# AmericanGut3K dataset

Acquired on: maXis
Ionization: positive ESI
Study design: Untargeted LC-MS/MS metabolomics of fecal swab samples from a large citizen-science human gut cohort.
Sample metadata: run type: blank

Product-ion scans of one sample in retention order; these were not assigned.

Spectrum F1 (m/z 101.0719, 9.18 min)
Peak	Product m/z	intensity
1	100.0396	4
2	100.0769	15
3	101.0709	100

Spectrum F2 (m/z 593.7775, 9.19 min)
Peak	Product m/z	intensity
1	81.0318	53
2	87.0443	27
3	117.0919	100
4	118.0930	28
5	175.1356	21
6	186.1269	32
7	204.1548	21
8	215.1438	21
9	233.1735	23
10	591.3962	21

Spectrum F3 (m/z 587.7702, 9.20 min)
Peak	Product m/z	intensity
1	101.0956	22
2	117.0891	71
3	146.1114	13
4	175.1312	72
5	233.1770	19
6	291.2180	24
7	455.9897	14
8	558.0131	60
9	585.0605	15
10	586.0483	100

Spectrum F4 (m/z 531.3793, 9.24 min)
Peak	Product m/z	intensity
1	88.0729	8
2	89.0585	7
3	101.0703	7
4	151.1351	8
5	201.1174	8
6	239.1403	10
7	471.2144	10
8	493.0309	8
9	529.3630	9
10	531.3829	100

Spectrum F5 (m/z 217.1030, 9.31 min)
Peak	Product m/z	intensity
1	80.9494	4
2	170.1588	7
3	201.0490	6
4	202.0090	4
5	217.1049	100

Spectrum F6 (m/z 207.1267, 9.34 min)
Peak	Product m/z	intensity
1	83.0615	36
2	124.0840	61
3	132.0544	19
4	148.0869	96
5	149.0879	37
6	150.0658	61
7	159.0485	19
8	164.1223	27
9	165.1095	100
10	166.1063	52

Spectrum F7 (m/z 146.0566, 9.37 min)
Peak	Product m/z	intensity
1	91.0489	6
2	97.0996	6
3	103.0473	8
4	103.9533	4
5	104.0458	62
6	121.9647	100
7	122.9709	5
8	123.9622	30
9	130.0671	6
10	131.9615	15

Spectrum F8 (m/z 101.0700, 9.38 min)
Peak	Product m/z	intensity
1	82.0639	2
2	101.0708	100

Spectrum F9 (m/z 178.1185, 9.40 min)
Peak	Product m/z	intensity
1	91.0531	7
2	94.0648	5
3	119.0489	16
4	135.0329	8
5	135.0897	6
6	137.1682	4
7	162.0817	5
8	162.1079	7
9	178.1217	100

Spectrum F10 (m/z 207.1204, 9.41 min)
Peak	Product m/z	intensity
1	83.0634	7
2	84.0462	5
3	106.9605	7
4	124.0898	17
5	125.0856	8
6	148.0835	9
7	150.0639	12
8	165.1126	100
9	166.0951	18
10	191.0943	9

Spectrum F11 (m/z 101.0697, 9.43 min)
Peak	Product m/z	intensity
1	100.0744	21
2	101.0704	100
3	101.1072	3
4	101.3810	2

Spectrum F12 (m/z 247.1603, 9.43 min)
Peak	Product m/z	intensity
1	80.9489	12
2	82.9445	5
3	123.0824	8
4	124.0863	100
5	148.0857	10
6	176.0845	5
7	176.1303	7
8	183.0929	6
9	230.1378	7
10	247.1640	11

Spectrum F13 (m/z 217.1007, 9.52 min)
Peak	Product m/z	intensity
1	131.0395	3
2	134.0688	5
3	136.0363	3
4	137.0793	4
5	140.1449	3
6	149.0766	3
7	158.0957	8
8	190.1243	5
9	213.1125	3
10	217.1037	100

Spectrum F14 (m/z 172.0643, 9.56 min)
Peak	Product m/z	intensity
1	130.0323	4
2	130.0609	100
3	131.0592	6

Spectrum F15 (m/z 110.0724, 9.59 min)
Peak	Product m/z	intensity
1	83.0634	7
2	94.0467	4
3	110.0714	100

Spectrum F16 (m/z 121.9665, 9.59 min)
Peak	Product m/z	intensity
1	107.0709	21
2	121.9683	100

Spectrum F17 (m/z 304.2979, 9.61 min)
Peak	Product m/z	intensity
1	109.0984	19
2	148.0073	15
3	171.9992	19
4	181.9147	17
5	190.0118	22
6	212.2385	22
7	213.2559	18
8	219.0860	13
9	261.1115	16
10	304.3023	100

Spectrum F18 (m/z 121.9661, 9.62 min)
Peak	Product m/z	intensity
1	83.0591	18
2	95.0573	44
3	121.9646	100

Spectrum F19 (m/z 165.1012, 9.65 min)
Peak	Product m/z	intensity
1	124.0864	100
2	125.0749	5
3	148.0881	6

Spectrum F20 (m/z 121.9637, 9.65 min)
Peak	Product m/z	intensity
1	104.0466	9
2	121.9664	100

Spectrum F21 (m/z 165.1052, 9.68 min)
Peak	Product m/z	intensity
1	84.0454	6
2	124.0864	100
3	125.0698	5
4	125.0879	5
5	148.0850	13

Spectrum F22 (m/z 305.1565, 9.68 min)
Peak	Product m/z	intensity
1	91.0532	4
2	92.0534	3
3	125.0836	3
4	169.0428	9
5	176.0913	3
6	190.0159	3
7	192.1116	3
8	265.9492	3
9	303.1456	9
10	305.1575	100

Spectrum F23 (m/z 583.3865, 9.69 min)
Peak	Product m/z	intensity
1	80.9515	19
2	226.9487	13
3	256.9604	12
4	271.0882	11
5	271.1608	15
6	308.2939	22
7	413.1608	12
8	465.9985	12
9	491.9404	12
10	583.3900	100

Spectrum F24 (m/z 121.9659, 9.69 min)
Peak	Product m/z	intensity
1	95.0560	23
2	121.9658	100

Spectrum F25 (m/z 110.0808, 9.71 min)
Peak	Product m/z	intensity
1	93.0461	50
2	108.5179	100

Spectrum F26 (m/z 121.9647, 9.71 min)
Peak	Product m/z	intensity
1	83.0611	22
2	86.0561	9
3	95.0859	9
4	121.9655	100

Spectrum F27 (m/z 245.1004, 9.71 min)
Peak	Product m/z	intensity
1	124.0867	100
2	148.0864	26
3	156.0445	7
4	189.1148	12
5	203.0931	7
6	204.1146	7
7	206.1367	8
8	237.1094	10
9	243.2876	14
10	245.1002	28

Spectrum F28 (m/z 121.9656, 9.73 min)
Peak	Product m/z	intensity
1	81.0431	6
2	100.9467	7
3	121.9657	100

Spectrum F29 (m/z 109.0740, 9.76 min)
Peak	Product m/z	intensity
1	93.0436	4
2	109.0756	100

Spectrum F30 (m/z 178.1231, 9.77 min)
Peak	Product m/z	intensity
1	96.0751	6
2	119.0488	20
3	121.0839	6
4	124.0704	6
5	124.0835	5
6	150.0994	6
7	161.0318	5
8	161.0675	5
9	162.1035	5
10	178.1202	100
